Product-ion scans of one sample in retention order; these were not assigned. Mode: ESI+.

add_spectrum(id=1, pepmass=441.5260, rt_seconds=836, peakList={159.1170: 48, 177.1448: 24, 185.0758: 22, 189.1341: 30, 199.1029: 32, 243.0120: 24, 247.0959: 29, 257.1714: 25, 261.1116: 26, 281.2037: 33, 287.1880: 63, 315.2378: 20, 394.2722: 20, 411.2263: 36, 412.3454: 22, 422.3188: 65, 423.3185: 100, 424.2777: 45})

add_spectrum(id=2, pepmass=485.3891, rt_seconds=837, peakList={203.0125: 57, 205.0630: 100, 206.0152: 18, 255.1739: 30, 274.1769: 17, 285.1541: 20, 315.1828: 27, 413.3011: 19, 424.2163: 16, 425.2854: 15, 427.2387: 19, 439.2195: 17, 443.3143: 18, 465.1993: 28, 466.3217: 53, 467.2070: 15, 467.4309: 26, 468.3535: 33})

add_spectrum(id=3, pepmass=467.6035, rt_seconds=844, peakList={212.0309: 58, 239.0149: 71, 283.1167: 60, 293.1522: 58, 299.3656: 68, 323.2695: 48, 345.1471: 46, 383.7097: 54, 392.2093: 62, 406.2091: 50, 409.2965: 100, 421.3931: 100, 422.3703: 69, 429.2406: 52, 437.3779: 53, 448.2947: 84, 449.3905: 61, 450.1585: 49})

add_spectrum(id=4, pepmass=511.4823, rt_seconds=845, peakList={213.0314: 27, 229.0911: 26, 255.0615: 100, 256.1660: 41, 361.1719: 53, 362.1033: 19, 464.3076: 30, 465.0726: 27, 465.2899: 19, 467.2942: 34, 469.4270: 19, 477.2923: 25, 482.2207: 19, 488.2072: 29, 491.2449: 35, 492.3830: 49, 493.2690: 25, 494.2244: 29})

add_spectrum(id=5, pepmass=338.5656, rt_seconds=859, peakList={109.1250: 6, 111.1292: 7, 121.0776: 7, 135.1067: 11, 149.1123: 13, 163.1040: 9, 177.1177: 7, 191.1547: 9, 205.1968: 6, 226.2461: 5, 233.1534: 4, 240.1733: 5, 254.2028: 4, 282.3230: 5, 303.2774: 100, 304.2568: 22, 321.2957: 94, 322.2708: 17})

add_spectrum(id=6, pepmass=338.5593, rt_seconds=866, peakList={111.1389: 7, 121.1094: 6, 123.0732: 7, 125.1431: 6, 135.0983: 7, 149.1417: 11, 151.1639: 5, 163.1136: 9, 177.1115: 10, 205.1752: 5, 233.2211: 6, 240.2630: 11, 254.2753: 7, 268.2690: 6, 303.2921: 83, 304.3232: 17, 321.2805: 100, 322.2920: 21})

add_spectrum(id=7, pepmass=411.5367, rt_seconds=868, peakList={259.2670: 5, 267.1306: 5, 268.1523: 10, 269.1479: 16, 283.2379: 3, 287.1693: 7, 298.2507: 3, 309.1837: 8, 313.1594: 3, 323.2267: 4, 335.2171: 8, 353.2613: 5, 375.2998: 4, 383.3394: 3, 392.3480: 3, 393.2652: 100, 394.2835: 13})

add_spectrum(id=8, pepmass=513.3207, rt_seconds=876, peakList={233.0454: 10, 251.0995: 3, 255.1052: 22, 256.2451: 7, 327.1281: 7, 455.3729: 3, 467.2177: 4, 477.3762: 5, 479.3726: 12, 493.3741: 4, 494.4410: 7, 495.3190: 12, 496.2237: 10, 511.2120: 100})

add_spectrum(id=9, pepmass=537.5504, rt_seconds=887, peakList={197.0811: 11, 213.0828: 8, 255.1003: 100, 256.0650: 10, 433.3300: 4, 491.3331: 19, 492.2380: 3})

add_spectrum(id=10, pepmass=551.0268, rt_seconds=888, peakList={283.1322: 7, 297.1053: 4, 298.3381: 34, 299.1156: 4, 299.3679: 4, 341.2529: 5, 343.1101: 4, 377.2732: 5, 491.3442: 6, 505.2404: 10, 507.2401: 3, 531.4194: 3, 532.3674: 4, 533.2820: 9, 535.3384: 100})

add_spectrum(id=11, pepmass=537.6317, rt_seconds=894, peakList={197.0849: 11, 213.0791: 10, 255.0994: 100, 256.1401: 10})

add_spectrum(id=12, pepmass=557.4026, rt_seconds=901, peakList={273.0615: 100, 274.0883: 17, 289.1124: 3, 329.0662: 8, 341.1469: 4, 371.1873: 9, 372.1317: 4, 446.7406: 5, 465.3050: 3, 483.2928: 5, 511.4288: 5, 512.4584: 3, 521.2923: 15, 521.4601: 5, 537.3779: 6, 539.4613: 7, 540.5360: 5, 546.6780: 6})

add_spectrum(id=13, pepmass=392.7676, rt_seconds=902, peakList={171.0775: 13, 173.0370: 40, 195.1610: 5, 211.1091: 10, 213.0740: 7, 223.0180: 11, 225.1240: 7, 237.0367: 7, 251.0934: 11, 265.1180: 100, 266.0737: 53, 267.1106: 32, 268.1130: 17, 279.1288: 10, 307.1167: 11, 309.1558: 7, 321.1974: 7, 373.3341: 7})

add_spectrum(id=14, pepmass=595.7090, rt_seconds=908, peakList={255.1544: 33, 256.1351: 6, 271.1216: 16, 313.1602: 100, 314.1339: 15})

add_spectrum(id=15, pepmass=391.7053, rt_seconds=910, peakList={148.9727: 46, 149.9760: 15, 167.0070: 29, 171.0570: 22, 173.0932: 37, 237.1119: 22, 248.1554: 16, 249.1136: 29, 264.8520: 24, 265.1804: 84, 266.1111: 84, 267.1268: 100, 268.1568: 22, 270.9747: 15, 347.2400: 16, 373.1390: 18, 373.3500: 16, 375.2772: 33})

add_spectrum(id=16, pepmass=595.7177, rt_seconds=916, peakList={255.1125: 30, 271.1678: 18, 313.1888: 100, 314.1563: 13})

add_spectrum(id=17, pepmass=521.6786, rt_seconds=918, peakList={197.0439: 3, 212.9326: 3, 239.0396: 39, 240.1107: 3, 266.1783: 3, 386.2827: 5, 461.3394: 100, 462.3361: 23, 463.2185: 5, 463.3732: 5, 477.2512: 4, 504.3203: 8})

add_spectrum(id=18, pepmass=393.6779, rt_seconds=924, peakList={171.0997: 4, 199.0769: 7, 211.1425: 8, 213.1441: 4, 225.0723: 4, 227.1271: 4, 249.1511: 3, 251.1664: 10, 267.1622: 21, 268.1412: 100, 269.1526: 37, 270.1577: 4, 283.2463: 4, 309.1774: 6, 323.2139: 3, 335.2419: 18, 375.2872: 6})

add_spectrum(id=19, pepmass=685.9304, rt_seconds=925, peakList={299.1784: 24, 368.2753: 21, 405.1876: 24, 428.8779: 22, 453.3343: 14, 515.3430: 100, 519.4282: 18, 521.1173: 18, 594.3344: 21, 617.4905: 15, 619.4839: 23, 640.3018: 22, 650.4594: 17, 651.2422: 14, 655.4808: 19, 668.2844: 17, 672.3665: 13, 681.4172: 34})

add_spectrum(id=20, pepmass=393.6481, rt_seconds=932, peakList={199.1082: 7, 201.0697: 3, 211.1148: 6, 212.1511: 3, 213.1521: 4, 223.1353: 3, 241.1304: 3, 249.1243: 4, 251.1541: 10, 253.1212: 5, 267.1670: 23, 268.1451: 100, 269.1426: 40, 270.1494: 4, 309.1538: 5, 335.2579: 15, 336.2273: 5, 375.2900: 6})

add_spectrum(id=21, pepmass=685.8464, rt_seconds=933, peakList={196.0428: 54, 197.0722: 76, 387.2178: 91, 420.3656: 58, 429.3754: 70, 437.4595: 52, 523.4166: 52, 526.8369: 51, 553.2096: 54, 599.1762: 47, 611.3164: 85, 625.3031: 44, 628.6163: 54, 629.5409: 61, 640.1447: 100, 643.3345: 49, 644.2240: 47, 667.3367: 70})

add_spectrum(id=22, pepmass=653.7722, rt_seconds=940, peakList={271.1155: 11, 313.1410: 38, 314.2407: 6, 317.1823: 4, 329.1714: 24, 330.1631: 4, 371.2103: 100, 372.2058: 18, 373.2260: 3})

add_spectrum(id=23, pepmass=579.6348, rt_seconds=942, peakList={239.0332: 5, 255.1370: 5, 297.1152: 43, 298.1123: 6, 461.3558: 9, 478.3444: 3, 519.3955: 100, 520.3733: 26, 521.3431: 7, 533.1536: 10, 537.3253: 3, 561.3358: 4})

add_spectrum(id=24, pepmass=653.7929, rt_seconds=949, peakList={271.1495: 12, 313.1650: 22, 314.1991: 6, 317.1749: 43, 318.2108: 4, 329.1233: 18, 331.0783: 3, 371.1974: 100, 372.1942: 12, 373.1873: 12, 375.2043: 4, 572.8046: 6, 609.4146: 3, 616.4540: 3, 617.2427: 7, 619.3606: 5, 621.2718: 4, 635.3240: 4})

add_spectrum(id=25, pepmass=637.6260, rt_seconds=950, peakList={237.0754: 4, 295.2057: 10, 297.1770: 14, 313.1636: 6, 355.1802: 46, 356.1618: 7, 519.3920: 25, 520.4025: 7, 535.3866: 4, 577.4125: 100, 578.3983: 29, 579.4329: 7})

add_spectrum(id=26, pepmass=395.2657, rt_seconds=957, peakList={177.0830: 7, 199.1041: 5, 213.0960: 6, 215.1151: 9, 229.2262: 9, 243.1619: 9, 251.1469: 6, 253.1921: 7, 268.2009: 8, 269.1430: 100, 270.1573: 18, 271.1697: 11, 293.1635: 8, 311.1600: 8, 325.2337: 10, 337.2826: 10, 377.2882: 22, 378.2800: 6})

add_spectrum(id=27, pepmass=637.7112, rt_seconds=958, peakList={237.1165: 5, 253.1005: 4, 295.1503: 12, 297.1564: 15, 313.0925: 7, 355.1710: 57, 356.1358: 11, 519.3907: 20, 520.4047: 13, 535.3724: 5, 536.2892: 4, 577.4210: 100, 578.3833: 33, 579.3447: 12})

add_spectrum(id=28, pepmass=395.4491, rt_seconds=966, peakList={173.1315: 12, 177.0825: 10, 187.1013: 8, 215.1350: 7, 229.1160: 8, 243.2810: 7, 251.1369: 7, 256.1269: 7, 268.1993: 8, 269.1700: 100, 270.1438: 17, 271.1961: 10, 307.1712: 9, 311.2727: 12, 325.2012: 7, 337.2918: 8, 377.2275: 28, 378.3128: 9})

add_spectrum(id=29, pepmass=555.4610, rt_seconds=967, peakList={461.3708: 19, 462.3708: 6, 519.4108: 100, 520.3550: 28, 521.4242: 5})

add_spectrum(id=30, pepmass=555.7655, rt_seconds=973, peakList={273.0462: 5, 461.3688: 17, 462.3674: 7, 519.3871: 100, 520.3777: 30, 521.3391: 6})

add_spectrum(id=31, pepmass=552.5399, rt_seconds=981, peakList={186.0256: 13, 212.0529: 7, 212.9720: 8, 217.0367: 7, 229.0262: 78, 230.0050: 15, 239.0993: 7, 241.0438: 16, 242.0245: 8, 247.0561: 8, 255.1098: 7, 256.0333: 70, 257.0107: 100, 258.0207: 21, 480.2416: 6, 534.3619: 13, 535.3651: 8, 536.2488: 6})

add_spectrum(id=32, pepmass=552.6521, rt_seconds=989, peakList={186.0642: 30, 213.0517: 17, 224.9274: 14, 229.0568: 87, 230.0529: 21, 241.0351: 37, 241.9999: 14, 256.0677: 100, 257.0364: 97, 259.0199: 23, 298.0488: 12, 467.1874: 15, 493.4152: 15, 494.3410: 19, 533.3562: 15, 534.3492: 15, 535.2386: 12, 536.4606: 12})

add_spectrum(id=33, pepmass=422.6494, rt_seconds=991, peakList={134.1035: 61, 135.0837: 6, 148.0966: 10, 195.1003: 7, 239.1912: 3, 260.1351: 3, 274.2177: 3, 296.1609: 12, 322.2745: 6, 323.2971: 3, 336.2388: 100, 337.2458: 44, 338.2271: 11, 350.2229: 5, 351.2404: 9, 377.2705: 6})

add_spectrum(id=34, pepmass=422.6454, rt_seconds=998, peakList={134.0918: 32, 135.0703: 5, 148.1071: 12, 296.2110: 9, 322.1972: 7, 336.2275: 100, 337.2369: 44, 338.1528: 5, 350.2644: 12, 351.2371: 6})

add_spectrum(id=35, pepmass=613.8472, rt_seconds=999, peakList={295.1547: 4, 331.1790: 3, 519.3835: 25, 520.3519: 9, 577.3853: 100, 578.4145: 27, 579.3992: 5})

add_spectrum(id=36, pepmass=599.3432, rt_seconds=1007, peakList={247.0608: 16, 307.0881: 16, 343.0873: 30, 344.2488: 17, 371.1063: 54, 406.7411: 20, 415.1443: 23, 418.3019: 26, 444.3969: 16, 505.4732: 17, 511.1893: 32, 521.4908: 16, 525.5236: 18, 555.2930: 100, 563.2976: 17, 565.4498: 51, 581.2749: 49, 582.2631: 35})

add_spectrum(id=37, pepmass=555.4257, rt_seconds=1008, peakList={176.9628: 33, 187.2405: 36, 270.3164: 45, 273.0345: 37, 297.1934: 58, 316.2093: 42, 327.1561: 100, 328.0667: 62, 366.6780: 44, 371.0617: 100, 412.0853: 36, 423.0817: 35, 514.5172: 31, 527.1783: 51, 528.3450: 55, 537.1447: 35, 537.3542: 40, 538.2918: 42})

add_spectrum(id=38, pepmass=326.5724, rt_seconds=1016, peakList={186.2032: 100, 187.1273: 10})

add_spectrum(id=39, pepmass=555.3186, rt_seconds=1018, peakList={270.2434: 19, 283.1184: 24, 297.1147: 100, 298.2469: 27, 327.2411: 36, 371.1467: 47, 428.1925: 25, 449.3717: 23, 474.2718: 20, 482.1781: 17, 493.2160: 21, 509.3840: 20, 511.1571: 29, 512.1268: 21, 513.2584: 18, 535.1470: 25, 537.2274: 43, 553.3846: 74})

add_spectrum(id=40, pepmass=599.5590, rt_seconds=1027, peakList={315.1785: 29, 333.0223: 29, 343.1927: 68, 344.0842: 23, 345.1959: 38, 396.3868: 22, 415.1691: 32, 431.6741: 54, 457.2750: 26, 495.4593: 35, 514.7931: 33, 540.5530: 22, 555.2042: 100, 556.2199: 37, 565.4146: 53, 580.2586: 31, 580.5304: 50, 586.7719: 26})

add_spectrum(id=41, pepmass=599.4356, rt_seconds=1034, peakList={175.1469: 23, 317.0241: 40, 343.2384: 28, 354.3030: 25, 361.2233: 49, 372.1843: 37, 415.2349: 32, 423.1471: 31, 470.8031: 23, 555.1633: 38, 555.4436: 30, 556.3137: 31, 565.4281: 35, 580.4847: 100, 581.1387: 36, 581.4048: 40, 582.1266: 32, 591.3407: 27})

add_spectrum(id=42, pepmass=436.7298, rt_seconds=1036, peakList={134.0935: 28, 135.0533: 5, 148.1093: 17, 195.0746: 15, 239.1265: 10, 251.1519: 4, 323.1785: 3, 336.2508: 52, 337.2095: 22, 350.3033: 100, 351.2595: 31, 352.2163: 5, 364.2570: 5, 378.4489: 4, 391.1651: 11, 392.4729: 3, 418.3625: 8, 434.3344: 5})

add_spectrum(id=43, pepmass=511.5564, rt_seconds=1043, peakList={256.2943: 53, 257.1157: 25, 283.1548: 100, 327.1825: 74, 368.2094: 27, 377.2259: 65, 383.1466: 23, 384.1488: 23, 385.2209: 34, 410.4594: 28, 442.7388: 49, 450.1158: 24, 465.0853: 35, 467.1357: 28, 468.1886: 44, 493.0970: 30, 494.3859: 35, 495.1849: 65})

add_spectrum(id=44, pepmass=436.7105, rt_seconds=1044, peakList={133.0863: 10, 134.1151: 18, 148.0877: 14, 195.1414: 15, 239.0781: 4, 322.1162: 5, 323.1578: 4, 336.2455: 55, 337.1824: 30, 350.2439: 100, 351.1869: 11, 351.3787: 10, 352.2435: 6, 364.3610: 10, 391.2698: 10, 415.7094: 4, 418.3089: 4, 420.3095: 4})

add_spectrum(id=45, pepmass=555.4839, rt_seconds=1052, peakList={311.2980: 17, 315.1154: 15, 327.1760: 45, 371.2047: 36, 372.2033: 13, 427.1468: 13, 463.3508: 25, 468.1116: 12, 510.0129: 13, 511.2075: 56, 521.3528: 100, 521.5150: 15, 536.4540: 33, 538.6864: 14, 539.3870: 17, 539.5508: 16, 547.1310: 24, 547.5918: 14})

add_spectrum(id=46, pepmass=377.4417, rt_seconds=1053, peakList={157.1292: 12, 171.0428: 16, 185.1678: 13, 197.1534: 28, 199.0738: 14, 223.0992: 14, 225.1111: 14, 251.1451: 44, 252.1786: 16, 253.2148: 34, 265.2862: 17, 269.2006: 18, 293.1547: 100, 293.3033: 32, 294.2019: 28, 297.2183: 15, 307.2889: 16, 311.0473: 13})

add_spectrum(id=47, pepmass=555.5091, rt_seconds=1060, peakList={259.0177: 33, 327.0248: 49, 371.1367: 79, 372.1071: 44, 379.1395: 40, 386.7411: 40, 435.3655: 30, 467.2733: 37, 470.8351: 40, 487.3476: 61, 497.2738: 42, 513.2346: 94, 521.3307: 100, 522.4541: 35, 528.3319: 30, 536.5117: 85, 537.1654: 42, 545.6833: 31})

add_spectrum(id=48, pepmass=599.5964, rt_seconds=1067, peakList={375.3343: 17, 395.3542: 15, 490.9288: 20, 509.2899: 22, 511.2088: 17, 522.1988: 29, 535.4768: 25, 553.3564: 58, 555.1161: 25, 557.1467: 16, 558.5094: 20, 558.9415: 17, 567.1906: 16, 580.1815: 18, 580.4907: 100, 581.4187: 78, 582.4626: 16, 590.8796: 20})

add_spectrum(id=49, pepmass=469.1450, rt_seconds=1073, peakList={299.7243: 30, 300.2545: 40, 327.1189: 31, 328.1769: 48, 337.1683: 45, 339.1620: 100, 340.0134: 30, 341.1533: 25, 391.1837: 33, 412.2758: 31, 419.2626: 38, 421.2543: 34, 426.2278: 29, 432.7909: 39, 433.2874: 28, 433.7978: 26, 434.2448: 32, 467.2191: 94})

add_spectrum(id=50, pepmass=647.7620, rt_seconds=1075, peakList={235.0405: 8, 291.0924: 16, 311.1109: 3, 329.1699: 14, 330.0757: 3, 347.1379: 13, 348.1248: 3, 385.2111: 33, 386.1568: 6, 423.2347: 4, 441.2900: 100, 442.2262: 30, 443.3318: 3, 535.3149: 13, 591.3453: 49, 592.3256: 20, 593.3458: 5, 639.7438: 4})

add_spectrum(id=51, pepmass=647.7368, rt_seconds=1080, peakList={217.0219: 6, 235.0332: 5, 291.0669: 17, 329.1436: 24, 347.1432: 22, 348.0880: 7, 367.1397: 5, 385.1951: 44, 386.2031: 10, 403.2077: 6, 423.1698: 8, 441.2548: 100, 442.2568: 39, 479.1948: 9, 535.2422: 8, 591.3326: 69, 592.3707: 20, 593.3688: 6})

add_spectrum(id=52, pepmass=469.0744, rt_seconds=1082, peakList={283.1370: 20, 296.2573: 17, 300.1869: 16, 311.0297: 17, 313.2719: 15, 337.2596: 18, 339.1036: 14, 341.0686: 14, 355.0144: 15, 384.2951: 16, 399.3597: 17, 403.0530: 16, 410.1157: 14, 412.7685: 16, 427.7016: 14, 431.7048: 19, 433.2358: 22, 467.2187: 100})

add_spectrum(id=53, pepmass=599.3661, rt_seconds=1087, peakList={319.3338: 18, 345.2440: 21, 354.1468: 22, 469.1160: 15, 471.1468: 22, 478.0145: 16, 500.0532: 17, 503.2093: 20, 525.3935: 22, 538.5638: 24, 543.3967: 15, 555.4883: 24, 557.8328: 19, 578.1784: 17, 580.4525: 100, 581.4636: 55, 587.0844: 21, 590.6420: 31})

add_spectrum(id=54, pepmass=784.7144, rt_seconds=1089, peakList={321.3030: 56, 359.1781: 44, 395.2732: 84, 453.7448: 58, 511.2609: 46, 529.2095: 60, 565.5530: 58, 568.2719: 41, 582.3969: 100, 653.7821: 60, 666.6157: 42, 722.6827: 65, 748.4928: 48, 749.3026: 45, 762.1430: 66, 764.6265: 86, 766.3305: 66, 782.8683: 46})

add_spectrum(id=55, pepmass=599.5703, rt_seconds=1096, peakList={238.9593: 49, 306.3343: 49, 407.1156: 58, 449.1157: 69, 479.5222: 99, 491.3040: 50, 518.4291: 87, 530.0529: 47, 537.1791: 80, 538.3455: 64, 542.6780: 58, 544.6950: 61, 551.9003: 47, 554.3469: 100, 555.1648: 90, 580.4620: 66, 582.4933: 59, 592.2900: 97})

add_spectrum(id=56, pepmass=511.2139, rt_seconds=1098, peakList={278.8970: 36, 347.9317: 40, 377.4634: 53, 413.2074: 45, 413.9605: 48, 419.1998: 37, 428.3031: 41, 431.2043: 100, 432.2683: 52, 435.5241: 89, 439.2723: 50, 467.2066: 69, 476.0857: 41, 488.3976: 43, 491.4953: 52, 493.8343: 40, 495.3665: 37, 503.7167: 37})

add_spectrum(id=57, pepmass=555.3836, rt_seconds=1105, peakList={207.0216: 43, 219.9594: 34, 227.1158: 46, 383.8658: 38, 413.2411: 42, 445.8044: 39, 449.1469: 54, 455.3015: 100, 468.5593: 41, 493.2408: 56, 496.1106: 57, 510.9496: 44, 512.4843: 42, 521.2719: 36, 524.8684: 35, 536.0583: 49, 541.2093: 38, 545.2717: 37})

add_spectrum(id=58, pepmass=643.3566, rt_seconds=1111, peakList={341.1472: 42, 405.2115: 25, 542.6927: 36, 547.1156: 23, 550.8661: 58, 562.5862: 23, 563.3344: 26, 570.1154: 26, 571.7767: 67, 579.0221: 23, 581.2725: 33, 596.0685: 26, 599.2794: 100, 602.5535: 28, 606.4016: 33, 625.2472: 24, 626.3555: 30, 643.3663: 87})

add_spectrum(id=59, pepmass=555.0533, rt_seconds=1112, peakList={335.0458: 52, 361.8165: 61, 405.2931: 73, 441.0634: 63, 455.2044: 65, 456.3203: 55, 477.0589: 69, 478.0225: 82, 492.0501: 61, 494.8652: 100, 507.1470: 59, 509.7131: 78, 512.1782: 96, 525.4451: 69, 535.5240: 67, 537.0919: 53, 537.9910: 58, 552.5657: 81})

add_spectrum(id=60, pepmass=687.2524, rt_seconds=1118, peakList={495.0117: 26, 496.8944: 100, 497.9229: 17, 536.6467: 12, 583.8816: 14, 586.3418: 20, 595.8308: 12, 615.9323: 12, 625.0421: 12, 640.6761: 16, 641.1476: 14, 647.2487: 16, 664.6088: 20, 667.4768: 15, 668.0223: 15, 668.4262: 80, 669.0001: 15, 669.2502: 17})

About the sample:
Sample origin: Fungi
Instrument: amaZon X
Preparation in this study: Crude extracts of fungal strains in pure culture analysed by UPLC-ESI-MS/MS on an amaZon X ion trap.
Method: UPLC-ESI-MS/MS, amaZon X
Setting: root endosphere isolate
Material: crude extract of pure fungal culture
Title: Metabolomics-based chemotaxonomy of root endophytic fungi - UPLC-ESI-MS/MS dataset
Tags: Endophytes, Fungi
Accession: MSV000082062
